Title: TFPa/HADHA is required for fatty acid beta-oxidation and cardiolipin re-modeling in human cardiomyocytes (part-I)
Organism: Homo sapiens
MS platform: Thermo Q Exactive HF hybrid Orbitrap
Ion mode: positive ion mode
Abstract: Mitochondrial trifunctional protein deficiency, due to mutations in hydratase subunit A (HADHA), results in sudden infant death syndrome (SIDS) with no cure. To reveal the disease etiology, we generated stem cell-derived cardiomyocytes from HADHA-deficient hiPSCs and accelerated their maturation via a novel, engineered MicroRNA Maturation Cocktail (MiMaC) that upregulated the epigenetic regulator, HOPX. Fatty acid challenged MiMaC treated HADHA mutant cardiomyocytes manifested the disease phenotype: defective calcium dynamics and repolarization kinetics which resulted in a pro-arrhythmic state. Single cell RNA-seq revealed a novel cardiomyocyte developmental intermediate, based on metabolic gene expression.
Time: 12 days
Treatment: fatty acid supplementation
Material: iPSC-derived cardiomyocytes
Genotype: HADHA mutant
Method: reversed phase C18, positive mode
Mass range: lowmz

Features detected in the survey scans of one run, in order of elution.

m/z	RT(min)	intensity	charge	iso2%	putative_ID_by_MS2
424.3418	1.21	2.6e7	1	4	C25H46NO4+
466.2927	1.23	9.3e6	1	4	LPE 17:1, C22H44NO7P [M+H]+
496.3396	1.23	3.8e6	1	6	C24H51NO7P+
398.3264	1.28	3.7e6	1	3	CAR 16:1, C23H43NO4 [M+H]+
478.3215	1.33	3.3e6	1	6
496.3395	1.36	4.1e7	1	5	LPC 16:0, C24H50NO7P [M+H]+
522.3552	1.38	4.9e6	1	5	C26H53NO7P+
149.0233	1.38	4.7e6	-	-	C8H5O3+
450.3577	1.40	6.6e6	1	4	CAR 20:3, C27H47NO4 [M+H]+
424.3419	1.42	4.0e6	1	5	C25H46NO4+
158.0270	1.45	5.9e6	-	-
400.3420	1.46	9.0e7	1	4	CAR 16:0, C23H45NO4 [M+H]+
149.0233	1.46	3.6e6	-	-	C8H5O3+
522.3553	1.50	6.0e6	1	5	LPC 18:1, C26H52NO7P [M+H]+
444.3682	1.50	5.0e6	1	6	CAR 18:0;O, C25H49NO5 [M+H]+
284.3310	1.54	4.1e6	1	2
510.3552	1.54	3.5e6	1	5
149.0233	1.55	3.8e6	-	-	C8H5O3+
450.3575	1.55	3.7e6	1	5	C27H48NO4+
426.3575	1.61	1.3e8	1	4	C25H48NO4+
149.0233	1.61	4.5e6	-	-	C8H5O3+
510.3552	1.69	5.9e7	1	5
532.3372	1.69	4.4e6	1	5
174.1277	1.70	5.6e6	1	-	2,2,4-Trimethyl-1,2-dihydroquinoline, C12H15N [M+H]+
149.0233	1.73	4.0e6	-	-	C8H5O3+
149.0233	1.76	4.5e6	-	-	C8H5O3+
149.0233	1.80	4.4e6	-	-	C8H5O3+
149.0233	1.91	4.5e6	-	-	C8H5O3+
149.0233	1.95	4.7e6	-	-	C8H5O3+
149.0233	1.98	4.7e6	-	-	C8H5O3+
524.3711	2.08	3.9e7	1	5	LPC 18:0, C26H54NO7P [M+H]+
546.3530	2.08	3.4e6	1	5	C26H54NNaO7P+
149.0233	2.14	5.6e6	-	-	C8H5O3+
428.3732	2.18	2.8e7	1	5
149.0233	2.20	5.2e6	-	-	C8H5O3+
149.0233	2.32	6.1e6	-	-	C8H5O3+
654.3317	2.46	3.9e7	1	8
682.3633	2.46	2.1e7	1	9
637.3050	2.46	1.4e7	1	9
724.4099	2.46	7.1e6	1	11
659.2869	2.46	3.3e6	1	10
353.2661	2.53	1.1e7	1	2
149.0233	2.54	6.7e6	-	-	C8H5O3+
149.0233	2.67	6.6e6	-	-	C8H5O3+
149.0233	2.77	6.8e6	-	-	C8H5O3+
228.1958	2.78	1.7e7	1	1	C13H26NO2+
431.3841	2.78	1.4e7	1	4
408.3083	2.78	7.7e6	1	4
226.1801	2.78	3.9e6	1	-	C13H24NO2+
149.0233	2.84	8.0e6	-	-	C8H5O3+
149.0233	2.92	9.0e6	-	-	C8H5O3+
228.1958	2.94	1.4e7	1	1	C13H26NO2+
431.3841	2.94	1.1e7	1	4
408.3083	2.94	7.3e6	1	4
244.1907	2.94	4.8e6	1	-	C13H26NO3+
367.2817	2.96	2.4e7	1	2
149.0233	3.07	1.5e7	-	-	C8H5O3+
301.1409	3.07	7.3e6	1	2
324.2168	3.07	5.4e6	1	-	C18H30NO4+
284.2946	3.09	7.1e6	1	-
381.2997	3.10	2.0e7	1	3	C23H41O4+
416.3368	3.13	1.3e8	1	4	C23H46NO5+
421.2920	3.13	1.1e8	1	4
339.2892	3.13	1.1e7	1	3	C21H39O3+
399.3103	3.13	5.4e6	1	3	C23H43O5+
437.2661	3.13	3.3e6	1	6
444.3680	3.13	5.7e6	1	4
149.0233	3.14	1.7e7	-	-	C8H5O3+
301.1409	3.17	6.7e6	1	-
413.2660	3.20	4.1e6	1	-
381.2973	3.23	8.5e7	1	3
359.3154	3.23	1.2e7	1	4	C21H43O4+
376.3420	3.23	1.1e7	1	3	MG 18:0, C21H42O4 [M+NH4]+
739.6059	3.23	4.7e6	1	11
279.1590	3.24	2.8e7	1	-
149.0233	3.24	1.9e7	-	-	C8H5O3+
301.1410	3.36	8.0e6	-	-
149.0233	3.37	1.6e7	-	-	C8H5O3+
391.2841	3.42	2.3e8	1	4
149.0233	3.42	4.6e7	1	1	C8H5O3+
413.2660	3.42	4.4e7	1	4
436.3418	3.42	3.2e7	1	5
478.3889	3.42	2.5e7	1	5	C29H52NO4+
803.5432	3.42	1.8e7	1	14
492.4045	3.42	9.7e6	1	6
435.3215	3.42	3.7e6	1	6
338.3417	3.45	4.8e6	1	3	C22H44NO+
301.1410	3.48	8.2e6	1	-
149.0234	3.49	1.5e7	-	-	C8H5O3+
638.3371	3.58	3.9e6	1	8
149.0233	3.62	1.8e7	-	-	C8H5O3+
338.3416	3.64	2.7e7	1	3	C22H44NO+
360.3235	3.64	5.3e6	1	4
149.0233	3.76	1.7e7	-	-	C8H5O3+
149.0233	3.83	1.6e7	-	-	C8H5O3+
149.0233	3.88	1.6e7	-	-	C8H5O3+
149.0233	3.97	1.5e7	-	-	C8H5O3+
1153.7199	4.04	5.6e6	1	24
675.5436	4.05	3.9e7	1	10	C37H75N2O6P [M+H]+
702.5070	4.07	4.3e6	1	12	C38H72NO8P [M+H]+
149.0233	4.08	1.8e7	-	-	C8H5O3+
186.0581	4.08	8.4e6	-	-
324.2168	4.12	4.7e6	-	-	C18H30NO4+
701.5594	4.16	3.8e7	1	11	C39H78N2O6P+
678.5070	4.16	2.2e7	1	9	C36H72NO8P [M+H]+
723.5412	4.16	5.0e6	1	9	C39H77N2NaO6P+
814.5592	4.16	4.0e6	1	11	C44H81NO10P+
778.5381	4.17	4.2e6	1	-	C44H76NO8P [M+H]+
479.3706	4.20	2.7e7	1	5
474.4153	4.20	2.4e7	1	5	DG 24:0, C27H52O5 [M+NH4]+
257.2110	4.20	6.9e6	1	-	C15H29O3+
439.3780	4.20	5.5e6	1	5	C27H51O4+
935.7521	4.20	4.8e6	1	19
502.4464	4.20	4.2e6	1	6
339.2893	4.21	4.7e6	1	-	C21H39O3+
790.5592	4.22	4.9e6	1	14
337.2736	4.22	3.7e6	1	2	C21H37O3+
429.3725	4.22	2.3e7	1	5	C29H49O2+
149.0233	4.22	1.8e7	-	-	C8H5O3+
728.5225	4.27	1.2e7	1	-	C40H75NO8P+
876.5592	4.27	1.0e7	1	15
599.5030	4.27	1.0e7	1	11
859.5328	4.27	4.1e6	1	13
754.5378	4.29	9.1e7	1	13
704.5224	4.32	5.3e7	1	11	C38H74NO8P [M+H]+
149.0233	4.33	1.9e7	-	-	C8H5O3+
689.5590	4.34	2.8e7	1	10
902.5747	4.34	2.6e7	1	16	PI 38:5, C47H81O13P [M+NH4]+
625.5186	4.34	2.2e7	1	11	C41H69O4+
885.5481	4.34	8.8e6	1	17	C47H81O13P [M+H]+
907.5299	4.34	3.4e6	1	16	C47H81O13P [M+Na]+
205.0859	4.35	5.3e6	1	-	C12H13O3+
721.5855	4.35	4.0e6	1	9
730.5379	4.36	1.1e8	1	11	C40H77NO8P+
780.5534	4.36	7.0e7	1	13	C44H78NO8P [M+H]+
830.5690	4.37	1.5e7	1	17
802.5354	4.41	3.4e6	-	-	C44H78NO8P [M+Na]+
149.0233	4.41	1.7e7	-	-	C8H5O3+
719.5698	4.46	1.6e7	1	11	C39H79N2O7P [M+H]+
806.5691	4.47	6.3e7	1	14	C46H81NO8P+
828.5510	4.47	4.5e6	1	-
149.0233	4.48	1.6e7	-	-	C8H5O3+
756.5534	4.49	5.3e7	1	12
163.1328	4.50	3.3e6	-	-
778.5356	4.51	3.8e6	-	-	C42H78NO8P [M+Na]+
130.1590	4.56	2.0e7	-	-	C8H20N+
768.5536	4.56	1.0e7	1	12
804.5513	4.56	3.5e6	1	-
782.5690	4.57	6.2e7	1	13
447.3831	4.57	3.8e6	1	6	C29H51O3+
718.5382	4.57	5.2e6	1	16
730.5379	4.60	1.2e8	1	12	C40H77NO8P+
725.5570	4.60	1.1e7	1	11
339.2892	4.60	8.5e6	1	2	C21H39O3+
792.5747	4.60	5.5e6	1	-	C42H83NO10P+
184.0733	4.62	6.2e6	1	-
703.5752	4.63	1.1e9	1	11
175.8904	4.63	1.1e7	-	-
175.8954	4.63	7.7e6	-	-
176.1410	4.63	4.9e6	-	-
744.5538	4.65	5.5e6	1	11	C41H78NO8P [M+H]+
750.5637	4.66	9.9e6	1	15
698.4994	4.66	5.1e6	1	9	C42H68NO7+
756.5533	4.68	1.1e8	1	12
806.5690	4.68	3.1e7	-	-	C46H81NO8P+
764.5583	4.68	5.7e6	1	-	PC O-36:6, C44H78NO7P [M+H]+
807.5724	4.70	1.7e7	-	-
728.5199	4.70	1.2e7	1	-
930.6060	4.70	3.9e6	1	16
149.0233	4.73	1.6e7	-	-	C8H5O3+
706.5383	4.73	7.4e8	1	10	C38H76NO8P [M+H]+
790.5740	4.73	8.9e6	1	-	PC O-38:7, C46H80NO7P [M+H]+
176.6312	4.73	7.7e6	2	-
176.6361	4.73	5.2e6	-	-
176.8818	4.73	3.4e6	-	-
729.5903	4.74	1.5e8	1	11	C41H82N2O6P+
776.5795	4.74	3.8e7	1	13
577.5187	4.74	1.4e7	1	8	C37H69O4+
854.5748	4.74	9.7e6	1	10	C43H81O13P [M+NH4]+
812.5430	4.74	6.7e6	1	18
661.5278	4.74	5.8e6	1	-
744.5532	4.74	4.2e6	1	12
716.5660	4.74	3.9e6	1	-
836.5433	4.75	2.3e7	1	21	PS 40:6, C46H78NO10P [M+H]+
722.5118	4.75	8.9e6	1	12	C41H73NO7P+
859.5306	4.75	6.4e6	1	15
369.3513	4.75	5.2e7	1	4	C27H45+
186.0580	4.75	7.2e6	1	-
754.5358	4.75	4.4e6	-	-
832.5847	4.76	3.9e7	1	15	C48H82NO8P [M+H]+
858.5999	4.77	1.9e7	1	16	PC 42:8, C50H84NO8P [M+H]+
792.5879	4.77	6.4e6	1	8
909.5466	4.77	4.4e6	1	16
766.5728	4.77	3.9e6	1	-	C44H81NO7P+
391.2840	4.77	5.4e6	1	-
732.5538	4.80	7.7e8	1	11
904.5902	4.80	1.2e8	1	16
627.5342	4.80	1.2e8	1	11	C41H71O4+
183.1349	4.80	8.0e6	-	-
183.1402	4.80	5.0e6	-	-
183.3857	4.80	3.7e6	-	-
887.5639	4.81	4.8e7	1	17
880.5914	4.81	5.4e6	1	13	PI 36:2, C45H83O13P [M+NH4]+
603.5338	4.81	6.9e6	1	13	C39H71O4+
782.5693	4.83	1.9e9	1	13
705.5903	4.83	5.0e7	1	10	C39H82N2O6P+
195.6387	4.83	1.9e7	2	-
195.6445	4.83	1.3e7	-	-
195.8893	4.83	9.6e6	-	-
763.5301	4.83	6.0e6	-	-
195.8951	4.83	5.9e6	-	-
184.0732	4.85	4.4e6	-	-
764.5239	4.85	4.3e6	1	-
804.5521	4.85	3.5e6	1	-
762.5275	4.86	1.2e7	-	-	PS 34:1, C40H76NO10P [M+H]+
722.5117	4.86	8.3e6	1	-	C41H73NO7P+
812.5429	4.88	4.3e7	1	13
577.5185	4.88	1.3e7	1	-	C37H69O4+
748.5272	4.88	7.7e6	-	-	C43H74NO7P [M+H]+
749.5320	4.88	6.8e6	1	-
788.5431	4.89	1.3e7	1	48	PS 36:2, C42H78NO10P [M+H]+
766.5591	4.89	8.3e6	1	-	PG 34:1, C40H77O10P [M+NH4]+
700.5724	4.89	6.3e6	1	-
202.1485	4.89	4.1e6	2	-
720.5527	4.89	3.4e6	1	-
808.5847	4.90	6.3e8	1	14
202.1424	4.90	6.5e6	2	-
202.3932	4.90	3.3e6	-	-
758.5693	4.93	1.4e9	1	12	C42H81NO8P+
189.6388	4.93	1.5e7	-	-
838.5587	4.93	1.3e7	1	15
189.6443	4.93	9.7e6	2	-
189.8894	4.93	7.3e6	-	-
189.8950	4.93	4.5e6	-	-
717.5904	4.93	1.1e7	1	-
780.5508	4.95	4.8e6	1	-	C42H80NO8P [M+Na]+
690.5430	4.97	4.1e6	1	-	PC O-30:1, C38H76NO7P [M+H]+
784.5850	5.00	1.0e9	1	13
740.5223	5.00	9.6e7	1	13	PE 36:4, C41H74NO8P [M+H]+
720.5536	5.00	5.3e7	1	9	C39H79NO8P+
834.6002	5.00	4.2e7	1	15	C48H84NO8P [M+H]+
196.1426	5.00	1.1e7	2	-
806.5663	5.00	7.3e6	1	-
196.1484	5.00	6.8e6	2	-
196.3933	5.00	5.3e6	-	-
629.5498	5.03	6.1e6	1	-
906.6062	5.03	5.9e6	1	21	PI 38:3, C47H85O13P [M+NH4]+
796.5841	5.03	3.9e6	1	15
149.0233	5.04	1.5e7	-	-	C8H5O3+
692.5587	5.05	5.0e6	1	10	PC O-30:0, C38H78NO7P [M+H]+
766.5395	5.06	1.4e8	1	15	C43H77NO8P+
766.5734	5.08	4.1e8	1	14	PC O-36:5, C44H80NO7P [M+H]+
746.5695	5.08	4.9e7	1	12
792.5541	5.08	7.6e6	1	12
717.5256	5.08	7.1e6	-	-
191.6397	5.08	5.1e6	-	-
748.5274	5.12	2.7e7	1	14
716.5222	5.12	1.7e7	-	-	C39H75NO8P+
430.3800	5.12	3.0e7	1	9
716.5590	5.12	1.7e7	1	-	PC O-32:2, C40H78NO7P [M+H]+
838.5589	5.12	1.7e7	1	-
429.3725	5.12	1.3e7	-	-
391.2841	5.12	5.2e6	1	-
279.1589	5.13	2.2e7	1	-
149.0233	5.13	1.5e7	-	-	C8H5O3+
792.5899	5.14	2.0e8	1	-	PC O-38:6, C46H82NO7P [M+H]+
814.5588	5.14	3.7e7	1	13
796.5841	5.14	1.9e7	1	13	C45H83NO8P+
141.0004	5.14	3.7e6	-	-
742.5385	5.15	2.6e7	1	14	C41H77NO8P+
774.5432	5.15	9.8e6	1	22	C45H77NO7P+
158.0270	5.16	9.8e6	1	6
818.6057	5.18	4.4e6	1	-
768.5899	5.19	2.1e8	1	13	C44H82NO7P [M+H]+
742.5742	5.19	8.1e7	1	-	PC O-34:3, C42H80NO7P [M+H]+
130.1590	5.19	1.8e7	-	-	C8H20N+
205.0859	5.19	4.1e6	-	-
790.5729	5.19	3.3e6	1	-
186.0580	5.19	4.1e6	-	-
860.6160	5.21	1.9e7	1	15
718.5746	5.21	1.4e7	1	11	PC O-32:1, C40H80NO7P [M+H]+
772.5845	5.21	1.1e7	1	12	C43H82NO8P [M+H]+
629.5500	5.22	1.6e7	1	13
906.6059	5.22	1.4e7	1	16	PI 38:3, C47H85O13P [M+NH4]+
932.6217	5.22	6.6e6	1	20	PI 40:4, C49H87O13P [M+NH4]+
655.5654	5.22	5.6e6	1	12
889.5794	5.22	5.4e6	1	16
794.6054	5.23	1.8e8	1	15	C46H84NO7P [M+H]+
731.6062	5.24	5.1e8	1	12	C41H84N2O6P+
182.8981	5.24	5.3e6	-	-
797.6163	5.24	5.0e6	-	-
182.9033	5.24	3.4e6	2	-
724.5280	5.27	6.4e8	1	11	C41H74NO7P [M+H]+
810.6004	5.27	5.2e8	1	14	C46H84NO8P [M+H]+
784.5848	5.27	1.9e8	1	13
744.5894	5.27	2.7e7	1	10
834.5995	5.27	7.5e6	1	-	C48H84NO8P [M+H]+
181.1285	5.27	6.8e6	2	-
202.6464	5.27	5.5e6	2	-
820.6204	5.27	4.2e6	1	-
780.5888	5.27	4.4e6	1	-
181.1336	5.27	4.2e6	-	-
734.5696	5.32	2.0e9	1	11
840.5744	5.32	3.9e7	1	15
183.6389	5.32	2.0e7	2	-
183.6441	5.32	1.4e7	-	-
183.8895	5.32	9.2e6	-	-
768.5527	5.32	8.9e6	1	-
792.5526	5.32	7.1e6	1	16
183.8948	5.32	6.0e6	-	-
882.6054	5.32	4.3e6	1	-
836.6158	5.33	5.2e7	1	16
770.6033	5.33	5.5e6	1	-
750.5427	5.34	2.7e8	1	13	C43H77NO7P+
605.5500	5.34	5.7e6	1	-	C39H73O4+
757.6216	5.34	5.1e6	1	-	C43H86N2O6P+
760.5204	5.36	1.6e7	-	-
776.5577	5.36	6.3e6	1	-
760.4579	5.36	4.2e6	-	-
761.5229	5.39	7.2e6	-	-
760.5853	5.40	3.6e9	1	12	PC 34:1, C42H82NO8P [M+H]+
190.1427	5.40	3.6e7	2	-
190.1483	5.40	2.5e7	2	-
190.3933	5.40	1.7e7	-	-
190.3988	5.40	1.2e7	-	-
766.3770	5.40	3.3e6	-	-
700.5283	5.41	5.8e6	1	-	C39H75NO7P+
782.5654	5.41	3.7e6	1	-	C42H82NNaO8P+
184.0733	5.42	6.0e6	-	-	C5H15NO4P+
790.5585	5.42	8.7e7	1	-
580.5374	5.42	4.3e6	-	-
810.6002	5.45	4.5e8	1	14	C46H84NO8P [M+H]+
768.5514	5.45	2.6e7	1	12
792.5626	5.45	1.2e7	1	-
579.5342	5.45	1.0e7	-	-	C37H71O4+
202.6463	5.45	4.4e6	2	-
742.5380	5.46	5.4e6	1	-	C41H77NO8P+
786.6008	5.47	1.4e9	1	13	C44H85NO8P+
836.6158	5.47	6.0e7	1	15
196.6466	5.47	1.5e7	2	-
196.6524	5.47	9.1e6	-	-
196.8972	5.47	7.2e6	-	-
196.9031	5.47	4.3e6	-	-
787.5175	5.47	4.0e6	-	-
733.6217	5.48	1.2e7	1	10	C41H85N2O6P [M+H]+
738.5431	5.48	7.2e6	-	-	C42H76NO7P [M+H]+
520.5085	5.50	6.8e6	1	-	Cer 34:1;O2, C34H67NO3 [M+H-H2O]+
538.5191	5.51	2.0e7	1	8	Cer 34:1;O2, C34H67NO3 [M+H]+
692.5222	5.51	4.4e6	1	13
739.5465	5.51	3.4e6	-	-
748.5849	5.51	1.6e7	1	11	C41H82NO8P [M+H]+
794.5680	5.52	3.5e7	1	15	C45H81NO8P+
862.6318	5.52	4.5e6	1	20
794.6049	5.52	4.8e7	1	-	PC O-38:5, C46H84NO7P [M+H]+
490.4251	5.52	2.3e7	1	5	C31H56NO3+
768.5899	5.52	1.6e7	1	19
473.3986	5.52	4.4e6	1	-
726.5431	5.55	1.4e7	1	11
808.5830	5.55	5.0e6	1	-
720.5443	5.56	9.3e6	1	-
718.5384	5.58	8.4e7	1	-	PE 34:1, C39H76NO8P [M+H]+
816.5745	5.59	4.7e6	-	-
820.6209	5.59	1.4e7	1	-	C48H86NO7P [M+H]+
149.0233	5.59	1.4e7	-	-	C8H5O3+
738.5432	5.59	1.2e7	1	15	C42H77NO7P+
776.5582	5.59	6.4e6	1	14
768.5536	5.61	4.6e8	1	13
718.5740	5.61	1.3e8	1	-	PC O-32:1, C40H80NO7P [M+H]+
192.1347	5.61	4.5e6	2	-
829.6788	5.61	3.8e6	-	-
149.0233	5.62	1.3e7	-	-	C8H5O3+
744.5543	5.64	1.0e8	1	11
796.6203	5.64	3.9e7	1	13
794.5685	5.64	2.1e7	1	14	C45H80NO8P [M+H]+
748.5846	5.64	2.1e7	1	12	C41H82NO8P [M+H]+
744.5898	5.68	1.7e8	1	-
822.6363	5.69	1.3e7	1	16	PC O-40:5, C48H88NO7P [M+H]+
720.5901	5.70	1.4e8	1	11	PC O-32:0, C40H82NO7P [M+H]+
794.6055	5.70	8.6e7	1	-	C46H84NO7P [M+H]+
774.6001	5.70	4.1e7	1	13
836.6158	5.70	7.8e6	1	-
812.6160	5.71	2.3e8	1	14	C46H87NO8P+
752.5582	5.74	2.2e8	1	13
748.6119	5.74	3.8e7	-	-
770.6049	5.74	3.2e7	1	-
726.5431	5.74	2.1e7	1	11
776.5581	5.74	1.0e7	1	-	C45H79NO7P+
820.6207	5.74	5.3e6	1	-
746.6059	5.76	3.2e8	1	-
149.0233	5.76	1.5e7	-	-	C8H5O3+
749.6152	5.76	6.8e6	1	-
842.5902	5.76	1.9e7	1	14	PS 40:3, C46H84NO10P [M+H]+
778.5742	5.80	4.9e7	1	14	C45H80NO7P [M+H]+
796.6211	5.81	7.7e7	1	14
676.5277	5.81	8.6e6	1	8
772.6208	5.82	4.0e7	1	11	C44H87NO7P+
149.0233	5.82	2.2e7	-	-	C8H5O3+
663.4535	5.84	3.0e7	1	12
552.5349	5.84	2.2e7	1	-	Cer 35:1;O2, C35H69NO3 [M+H]+
149.0233	5.84	2.0e7	-	-	C8H5O3+
